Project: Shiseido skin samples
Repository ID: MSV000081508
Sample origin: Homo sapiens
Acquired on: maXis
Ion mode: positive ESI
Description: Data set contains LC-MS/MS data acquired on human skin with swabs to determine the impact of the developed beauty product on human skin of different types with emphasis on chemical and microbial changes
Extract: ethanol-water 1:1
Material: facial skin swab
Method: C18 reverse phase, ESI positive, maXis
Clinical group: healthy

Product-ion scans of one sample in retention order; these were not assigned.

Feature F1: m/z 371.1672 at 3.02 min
(348.1604,999) | (348.6628,257) | (251.0811,162) | (277.0952,149) | (233.0742,149) | (207.0542,118) | (189.0440,90) | (349.1661,77)
(337.6709,60) | (321.1245,55)

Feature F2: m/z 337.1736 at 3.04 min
(337.1703,999) | (315.1557,98) | (133.0856,60) | (89.0606,59) | (233.0683,58) | (277.0983,55) | (240.1130,51) | (218.0997,46)
(251.0799,45) | (321.1227,30)

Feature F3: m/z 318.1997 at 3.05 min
(133.0842,999) | (177.1127,615) | (297.0984,257) | (89.0615,241) | (283.1739,233) | (239.1534,205) | (199.1237,194) | (268.0945,161)
(80.0549,157) | (193.9460,140)

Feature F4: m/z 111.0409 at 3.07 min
(106.0421,999) | (100.0346,908) | (99.0154,767) | (87.0061,689) | (109.0354,162) | (98.9367,141)

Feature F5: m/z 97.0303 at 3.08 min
(78.9958,999)

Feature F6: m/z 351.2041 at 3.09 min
(89.0607,999) | (133.0866,863) | (166.0894,410) | (177.1125,402) | (188.1054,369) | (144.0773,325) | (283.1769,238) | (327.2035,169)
(210.1161,138) | (221.1395,113)

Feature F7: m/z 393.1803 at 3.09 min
(370.1743,999) | (370.6755,301) | (233.0683,229) | (251.0800,188) | (277.0960,147) | (189.0451,107) | (207.0539,93) | (359.1848,79)
(359.6873,57) | (321.1213,42)

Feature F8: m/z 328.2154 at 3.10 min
(328.2125,999) | (214.1068,793) | (168.1024,154) | (309.0565,131) | (215.1121,81) | (95.0867,59) | (169.1095,31) | (190.1257,31)
(311.0465,31) | (123.0830,30)

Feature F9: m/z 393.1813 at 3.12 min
(370.1738,999) | (370.6776,341) | (391.2599,255) | (89.0626,221) | (359.6831,147) | (233.0685,125) | (375.2029,117) | (251.0766,112)
(348.1624,99) | (177.1115,87)

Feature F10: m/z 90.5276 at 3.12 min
(79.0186,999) | (88.0229,813)

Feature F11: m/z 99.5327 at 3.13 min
(88.0241,999) | (97.0306,212) | (79.0178,184) | (74.9817,87)

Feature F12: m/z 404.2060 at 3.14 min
(404.2025,999) | (384.7146,300) | (242.0477,200) | (210.1126,190) | (343.8052,188) | (393.1841,187) | (346.2814,182) | (358.8678,166)
(368.8782,166) | (258.9937,151)

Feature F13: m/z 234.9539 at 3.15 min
(234.9527,999) | (219.0534,354) | (216.9364,170) | (190.1224,155) | (205.9658,155) | (198.9503,154) | (225.0660,151) | (211.9573,148)
(172.9699,140) | (162.9704,132)

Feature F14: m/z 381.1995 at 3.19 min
(381.1958,999) | (177.1102,158) | (89.0612,121) | (133.0846,120) | (327.2006,80) | (233.0671,67) | (373.2191,66) | (271.1290,64)
(262.1217,56) | (270.9190,47)

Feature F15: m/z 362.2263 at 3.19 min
(89.0628,999) | (133.0838,722) | (164.1030,555) | (331.1624,449) | (302.3510,444) | (268.8764,440) | (247.8776,428) | (339.9012,383)
(357.8739,371) | (134.0889,363)

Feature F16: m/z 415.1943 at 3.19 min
(368.8821,999) | (392.1857,820) | (393.2073,520) | (392.6916,421) | (396.8854,421) | (332.8712,392) | (89.0618,323) | (274.1350,314)
(317.8638,309) | (386.8963,309)

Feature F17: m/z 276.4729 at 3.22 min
(233.0702,999) | (218.0996,543) | (240.1102,481) | (251.0821,342) | (262.1214,327) | (266.9497,283) | (189.0468,280) | (119.0875,242)
(252.9617,241) | (249.1163,213)

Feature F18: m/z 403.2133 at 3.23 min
(403.2089,999) | (133.0868,98) | (89.0618,90) | (381.1939,83) | (395.2253,79) | (233.0679,52) | (177.1112,46) | (395.7267,44)
(232.1290,41) | (277.0991,35)

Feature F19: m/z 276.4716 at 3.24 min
(252.9642,999) | (251.0808,682) | (234.9500,637) | (269.9265,456) | (196.0827,388) | (183.0793,346) | (123.0269,317) | (246.1576,317)
(268.9968,317) | (194.9060,310)

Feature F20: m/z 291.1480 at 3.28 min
(291.1437,999) | (157.0825,226) | (277.0946,218) | (289.1261,164) | (284.1383,145) | (251.0839,144) | (196.0826,137) | (207.0524,132)
(189.0450,120) | (233.0733,116)

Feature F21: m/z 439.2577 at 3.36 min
(89.1080,999) | (321.0065,963) | (251.2181,738) | (435.1132,615) | (418.6648,574) | (313.0618,522) | (398.9997,518) | (272.0640,512)
(417.1797,512) | (166.1785,502)

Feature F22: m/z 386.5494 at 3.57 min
(133.0862,999) | (89.0609,839) | (177.1130,444) | (221.1371,237) | (174.0729,218) | (188.1036,202) | (284.1416,202) | (271.1302,194)
(262.1249,178) | (144.0772,176)

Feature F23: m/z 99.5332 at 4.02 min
(99.5315,999) | (88.0218,671) | (83.0130,136) | (91.5208,95)

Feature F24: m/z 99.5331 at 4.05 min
(88.0240,999) | (97.0280,473) | (79.0176,77) | (80.9926,67) | (89.8801,36)

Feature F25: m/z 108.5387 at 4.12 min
(97.0295,999) | (88.0275,438) | (99.9509,281) | (79.0197,138) | (94.9065,71) | (79.1023,49)

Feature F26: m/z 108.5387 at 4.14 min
(79.0179,999) | (97.0288,797) | (95.0305,664) | (89.9623,531) | (88.0211,491) | (96.0086,266) | (100.1137,98)

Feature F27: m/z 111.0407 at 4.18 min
(99.5308,999) | (90.5271,263) | (91.0253,219) | (87.0039,145) | (88.5203,138) | (91.5221,29)

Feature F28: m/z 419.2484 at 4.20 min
(419.2459,999) | (103.0780,295) | (133.0837,146) | (416.7436,146) | (147.1004,142) | (377.2064,109) | (350.8825,105) | (338.9164,102)
(283.9144,98) | (318.3315,94)

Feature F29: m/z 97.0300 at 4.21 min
(78.9987,999)

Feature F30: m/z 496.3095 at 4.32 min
(133.0861,999) | (494.2612,432) | (177.1131,367) | (147.1035,254) | (247.0865,254) | (117.0901,250) | (223.9286,249) | (347.9409,233)
(191.1307,230) | (253.1617,230)

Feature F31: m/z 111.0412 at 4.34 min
(100.0330,999) | (109.0469,852) | (88.0228,801) | (97.0273,689) | (91.0246,542) | (79.0184,440) | (74.9752,390) | (83.9124,175)

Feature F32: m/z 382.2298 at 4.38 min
(382.2242,999) | (103.0742,232) | (379.7157,173) | (147.0999,136) | (380.7058,89) | (238.1463,88) | (231.1530,81) | (370.1183,74)
(173.0825,73) | (133.0913,72)

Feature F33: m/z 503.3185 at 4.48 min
(103.0760,999) | (117.0915,482) | (147.1018,477) | (133.0874,311) | (177.1155,265) | (89.0595,175) | (501.2674,163) | (161.1190,142)
(297.1906,129) | (500.2944,113)

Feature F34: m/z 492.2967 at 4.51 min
(492.2969,999) | (489.2849,127) | (489.7787,119) | (195.1123,94) | (147.1061,90) | (103.0746,69) | (490.3017,63) | (277.1482,50)
(117.0911,46) | (177.1124,46)

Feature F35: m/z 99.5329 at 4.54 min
(88.0246,999) | (97.0301,439) | (79.0173,318) | (80.9939,111) | (91.9622,37)

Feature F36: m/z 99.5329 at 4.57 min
(79.0208,999) | (88.0234,698) | (97.0301,507) | (80.9936,465)

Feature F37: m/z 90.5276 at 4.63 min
(88.0236,999)

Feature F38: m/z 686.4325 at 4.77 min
(147.1020,999) | (103.0777,622) | (684.3696,598) | (683.4195,503) | (682.9098,486) | (117.0931,417) | (684.8851,407) | (133.0850,295)
(551.3276,288) | (89.0613,281)

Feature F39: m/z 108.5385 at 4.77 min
(87.0073,999) | (88.0238,799) | (96.0111,799) | (105.9682,207)

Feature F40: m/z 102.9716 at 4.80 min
(84.9593,999) | (102.9694,755) | (88.0225,552) | (82.0244,289) | (79.0182,232)

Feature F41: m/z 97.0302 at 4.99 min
(97.0085,999) | (96.0346,402) | (97.0572,148)

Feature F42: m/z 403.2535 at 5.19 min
(403.2504,999) | (400.7238,125) | (400.7442,105) | (400.9797,103) | (401.2311,103) | (117.0938,65) | (227.0898,58) | (145.0754,50)
(158.0887,48) | (103.0949,47)

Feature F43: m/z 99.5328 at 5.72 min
(99.5323,999) | (82.0206,431) | (91.5569,90) | (95.1650,85) | (92.1800,51)

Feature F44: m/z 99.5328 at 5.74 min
(79.0178,999) | (88.0238,674) | (97.0301,275) | (89.0272,214) | (98.0282,214) | (96.8798,189) | (97.0694,145) | (88.9751,75)

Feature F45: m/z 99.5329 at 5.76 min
(88.0232,999) | (79.0167,254) | (97.0277,228) | (89.0265,105) | (91.0287,103) | (90.0063,102) | (80.9930,77) | (97.0030,63)

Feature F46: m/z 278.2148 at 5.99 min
(266.9547,999) | (269.9137,745) | (232.8930,724) | (241.9363,703) | (258.9157,650) | (187.1524,581) | (239.9308,545) | (212.9222,539)
(146.9102,518) | (195.8682,502)

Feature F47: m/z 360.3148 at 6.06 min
(254.2468,999) | (360.3102,328) | (255.2497,266) | (151.1117,22)

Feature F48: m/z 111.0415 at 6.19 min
(91.0256,999) | (90.0116,808) | (111.0446,681) | (98.9278,245)

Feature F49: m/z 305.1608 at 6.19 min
(305.1591,999) | (189.0407,82) | (259.1661,79) | (261.0797,73) | (165.0897,60) | (258.1077,55) | (223.1215,53) | (231.0907,43)
(280.9351,36) | (119.0485,17)

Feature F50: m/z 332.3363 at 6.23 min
(240.2687,999) | (91.0545,219) | (269.8815,217) | (294.9191,196) | (312.9262,196) | (297.2205,171) | (317.1734,171) | (306.9086,155)
(258.8931,111) | (276.9128,111)

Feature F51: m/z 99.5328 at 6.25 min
(79.0179,999) | (88.0228,871) | (97.0272,419) | (87.0071,230)

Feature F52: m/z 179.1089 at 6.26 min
(97.9924,999) | (165.1822,267) | (177.1099,246) | (116.0019,237) | (134.0187,202) | (136.0102,202)

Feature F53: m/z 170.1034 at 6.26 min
(97.9929,999) | (158.5952,505) | (170.0998,322) | (156.0877,60)

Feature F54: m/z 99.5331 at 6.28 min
(79.0187,999) | (88.0250,950) | (97.0296,749) | (92.9959,215)

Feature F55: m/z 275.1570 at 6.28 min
(275.1538,999) | (257.1393,225) | (258.1483,46) | (130.0475,43) | (169.0633,39) | (203.1819,39) | (248.9394,35) | (223.9343,34)
(266.9554,29) | (270.9205,29)

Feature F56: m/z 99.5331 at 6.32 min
(88.0243,999) | (99.5322,719) | (90.5284,631) | (97.0292,508) | (81.5215,246) | (88.5281,199)

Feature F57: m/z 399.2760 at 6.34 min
(399.2722,999) | (310.9038,116) | (369.8891,81) | (359.8719,80) | (286.8229,69) | (241.9439,67) | (317.6603,67) | (366.8836,62)
(301.9033,62) | (161.1264,61)

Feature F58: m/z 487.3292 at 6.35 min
(487.3268,999) | (484.2798,219) | (478.7968,190) | (304.3411,189) | (484.7803,177) | (293.8957,170) | (131.1292,162) | (421.3384,154)
(348.8049,150) | (447.8227,149)

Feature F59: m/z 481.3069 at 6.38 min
(481.3138,999) | (338.1753,711) | (215.0708,692) | (479.4323,627) | (162.1032,622) | (369.8391,613) | (422.1765,604) | (417.2421,567)
(133.0832,543) | (204.1017,530)

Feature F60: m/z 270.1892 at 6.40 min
(214.1600,999) | (212.1482,233) | (251.2344,118) | (186.1298,115) | (251.2006,107) | (234.9673,99) | (208.1776,85) | (172.1137,84)
(214.9160,83) | (250.9346,81)

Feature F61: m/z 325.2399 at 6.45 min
(325.2355,999) | (308.9005,143) | (277.0949,79) | (323.2473,72) | (225.8947,66) | (183.0776,65) | (303.1743,65) | (323.1417,56)
(190.9669,53) | (302.1729,52)

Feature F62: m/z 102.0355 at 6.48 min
(97.0298,999) | (88.0247,765) | (84.9614,393) | (91.0277,299)

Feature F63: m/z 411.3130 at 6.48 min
(411.3096,999) | (306.2785,323) | (393.2000,135) | (337.8534,95) | (249.8624,91) | (270.2090,86) | (391.1507,84) | (89.0624,82)
(377.8177,72) | (225.0723,71)

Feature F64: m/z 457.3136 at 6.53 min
(457.3134,999) | (432.2586,209) | (432.7579,143) | (277.0952,79) | (133.0886,74) | (233.0672,64) | (221.1378,50) | (306.2794,50)
(391.3622,41) | (455.3403,40)

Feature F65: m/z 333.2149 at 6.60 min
(333.2104,999) | (311.1981,95) | (233.0750,62) | (277.0952,47) | (321.1241,44) | (216.8835,34) | (221.0807,29) | (251.0797,29)
(289.1895,26) | (183.0849,26)

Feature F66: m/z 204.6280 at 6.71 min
(202.1255,999) | (149.0134,778) | (130.9988,725) | (193.1099,640) | (95.0869,592) | (167.0286,560) | (169.0193,354) | (97.0978,322)
(118.0527,294) | (194.1183,266)

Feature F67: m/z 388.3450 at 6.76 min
(282.2828,999) | (388.3399,246) | (283.2835,181) | (150.1182,105) | (213.0992,59) | (262.9167,59) | (360.2072,54) | (97.1019,53)
(256.2302,49) | (386.7832,47)

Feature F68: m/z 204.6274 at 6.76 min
(167.0239,999) | (131.0016,773) | (149.0140,352) | (112.9890,264) | (202.1282,252) | (106.0348,243) | (95.0832,236) | (182.0414,226)
(193.1139,222) | (167.0494,210)

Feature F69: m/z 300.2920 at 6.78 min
(290.8955,999) | (245.0504,910) | (262.0758,865) | (241.1440,829) | (107.0877,803) | (203.1055,767) | (263.2292,687) | (283.1766,687)
(259.1292,642) | (263.0838,633)

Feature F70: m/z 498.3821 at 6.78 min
(498.3774,999) | (233.0722,221) | (475.7750,199) | (309.2788,148) | (255.2265,129) | (284.1404,107) | (342.9948,106) | (273.8476,104)
(496.4265,99) | (387.7462,97)

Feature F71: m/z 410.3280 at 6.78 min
(410.3262,999) | (367.2172,450) | (293.1861,314) | (311.1908,293) | (391.3314,293) | (381.8494,270) | (314.8343,242) | (145.0891,197)
(324.0600,195) | (157.0980,192)

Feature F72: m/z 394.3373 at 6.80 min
(394.3330,999) | (348.3245,92) | (95.0857,87) | (113.1179,66) | (363.3051,60) | (297.1273,59) | (392.3109,57) | (123.1174,55)
(99.0477,55) | (284.2603,53)

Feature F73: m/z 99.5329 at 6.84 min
(88.0231,999) | (82.0221,792) | (97.0350,617) | (79.0150,442) | (91.0322,317) | (91.8852,120)

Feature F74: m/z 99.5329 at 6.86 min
(88.0232,999) | (97.0313,428) | (88.0551,349) | (79.0212,248)

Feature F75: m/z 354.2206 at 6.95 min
(354.2152,999) | (182.0687,222) | (284.2646,184) | (283.2608,162) | (235.1041,155) | (319.1062,114) | (301.1875,103) | (167.0642,92)
(175.0281,91) | (193.0413,67)

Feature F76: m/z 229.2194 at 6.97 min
(229.2170,999) | (111.1203,139) | (83.0897,122) | (153.1257,120) | (212.1187,88) | (83.0536,85) | (87.0488,85) | (103.0774,77)
(201.0835,71) | (95.0857,70)

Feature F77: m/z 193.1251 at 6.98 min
(97.9934,999) | (174.9712,582) | (125.1359,505) | (109.1014,429) | (95.0876,400) | (97.1035,356) | (112.1206,356) | (116.0035,344)
(175.9708,299) | (135.0436,283)

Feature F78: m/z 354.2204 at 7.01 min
(354.2185,999) | (235.0980,180) | (293.0922,107) | (182.0687,93) | (160.0599,79) | (226.0931,76) | (263.0790,73) | (332.2084,65)
(249.0658,61) | (227.0535,58)

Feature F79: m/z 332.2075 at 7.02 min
(332.2054,999) | (204.0822,137) | (283.2661,127) | (215.0940,116) | (182.0712,96) | (318.0977,93) | (276.9278,87) | (125.1604,78)
(206.1311,78) | (292.0229,76)

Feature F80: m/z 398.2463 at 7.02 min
(149.0231,999) | (167.0329,498) | (273.1695,330) | (283.2581,308) | (376.8495,289) | (208.0589,275) | (308.9120,252) | (381.1636,252)
(250.0869,249) | (182.0656,228)

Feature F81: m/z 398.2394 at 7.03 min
(398.2338,999) | (149.0235,376) | (240.1015,178) | (268.0963,88) | (252.0665,77) | (296.1273,69) | (266.0790,60) | (150.0258,54)
(369.1927,42) | (233.1156,34)

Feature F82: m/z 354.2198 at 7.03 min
(283.2672,999) | (204.0814,975) | (264.1681,815) | (226.0954,689) | (160.0560,587) | (191.0736,582) | (182.0697,509) | (245.0683,504)
(235.1024,475) | (213.0404,446)

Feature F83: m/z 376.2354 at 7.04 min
(257.1089,999) | (264.1664,660) | (204.0796,646) | (189.0769,531) | (219.0493,413) | (182.0719,388) | (227.0967,379) | (226.1028,368)
(283.2649,362) | (223.0598,287)

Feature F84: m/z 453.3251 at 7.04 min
(453.3220,999) | (328.1632,150) | (431.2393,150) | (451.7774,149) | (388.1586,122) | (207.0533,108) | (414.7484,108) | (283.2593,104)
(117.0940,100) | (451.2012,90)

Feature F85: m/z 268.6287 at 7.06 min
(220.0683,999) | (167.0408,682) | (257.1225,671) | (85.1000,440) | (236.0572,393) | (221.0646,390) | (254.0777,373) | (244.0849,356)
(206.0460,337) | (231.1526,337)

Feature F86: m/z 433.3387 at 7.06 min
(415.3354,999) | (413.3281,912) | (341.3098,595) | (416.3460,570) | (296.1238,423) | (340.3041,291) | (223.0556,266) | (339.2840,246)
(321.1277,229) | (371.3277,194)

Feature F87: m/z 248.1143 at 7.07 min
(186.0605,999) | (178.1166,910) | (222.1840,838) | (238.0945,830) | (203.9132,814) | (205.0896,798) | (169.0371,733) | (200.0148,709)
(230.9293,693) | (244.0504,653)

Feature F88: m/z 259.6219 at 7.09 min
(195.0601,999) | (189.0415,913) | (178.0469,885) | (238.0875,837) | (213.0713,828) | (221.0358,742) | (191.0310,666) | (203.0562,666)
(248.8655,352) | (177.0474,342)

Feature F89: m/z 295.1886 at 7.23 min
(295.1867,999) | (176.0709,868) | (263.0807,189) | (283.2618,159) | (154.0561,90) | (237.0650,69) | (167.0608,55) | (284.2679,55)
(207.0517,49) | (235.0374,44)

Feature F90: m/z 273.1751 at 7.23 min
(273.1720,999) | (154.0562,553) | (251.1573,205) | (132.0444,185) | (219.0563,159) | (190.9852,102) | (260.1619,82) | (145.0511,71)
(235.0691,66) | (85.1015,65)

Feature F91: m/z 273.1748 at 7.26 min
(273.1733,999) | (154.0570,977) | (263.0817,286) | (251.1557,235) | (132.0444,149) | (237.0647,120) | (175.0264,101) | (260.1571,89)
(141.0536,52) | (264.0866,52)

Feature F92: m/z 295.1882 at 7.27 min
(295.1864,999) | (176.0718,419) | (283.2623,216) | (263.0839,160) | (284.2693,53) | (237.0640,48) | (95.0848,48) | (281.0914,41)
(219.0527,35) | (167.0688,30)

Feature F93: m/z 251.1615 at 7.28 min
(251.1614,999) | (237.0674,360) | (132.0447,308) | (219.0481,120) | (141.0486,99) | (232.0700,88) | (181.1086,87) | (218.0429,84)
(124.9933,72) | (193.0370,67)

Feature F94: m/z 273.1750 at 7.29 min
(273.1730,999) | (154.0580,736) | (263.0780,162) | (219.0576,160) | (232.0129,90) | (227.0078,80) | (251.1583,65) | (181.0376,52)
(193.0344,48) | (237.0694,45)

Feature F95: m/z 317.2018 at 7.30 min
(317.1989,999) | (283.2646,155) | (198.0824,143) | (307.1086,85) | (167.0674,56) | (263.0817,53) | (219.0569,51) | (189.0774,41)
(284.2679,40) | (289.0917,28)

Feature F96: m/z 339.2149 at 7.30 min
(339.2112,999) | (283.2652,219) | (198.0855,95) | (337.2072,93) | (319.1855,68) | (337.1579,66) | (237.0606,59) | (167.0620,53)
(154.0562,50) | (177.0385,50)

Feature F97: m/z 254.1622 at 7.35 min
(232.0135,999) | (250.0282,630) | (208.9997,572) | (190.9861,378) | (227.0036,206) | (154.9641,186) | (172.9770,186) | (123.1167,175)
(161.0126,146) | (239.1638,135)

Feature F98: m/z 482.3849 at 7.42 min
(482.3828,999) | (352.1738,44) | (301.8986,33) | (183.0590,32) | (136.0767,30) | (283.2663,30) | (299.1010,27) | (366.8693,25)
(134.0878,25) | (284.2663,25)

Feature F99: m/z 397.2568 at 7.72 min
(397.2549,999) | (311.2949,432) | (189.0793,263) | (211.0935,238) | (233.1110,214) | (264.1220,201) | (312.2969,163) | (233.0668,129)
(167.0682,127) | (382.4069,119)

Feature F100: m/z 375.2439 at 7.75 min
(375.2426,999) | (311.2950,237) | (189.0760,173) | (167.0649,144) | (233.1047,132) | (211.0945,125) | (207.0587,113) | (351.1302,113)
(242.1108,102) | (175.0294,87)
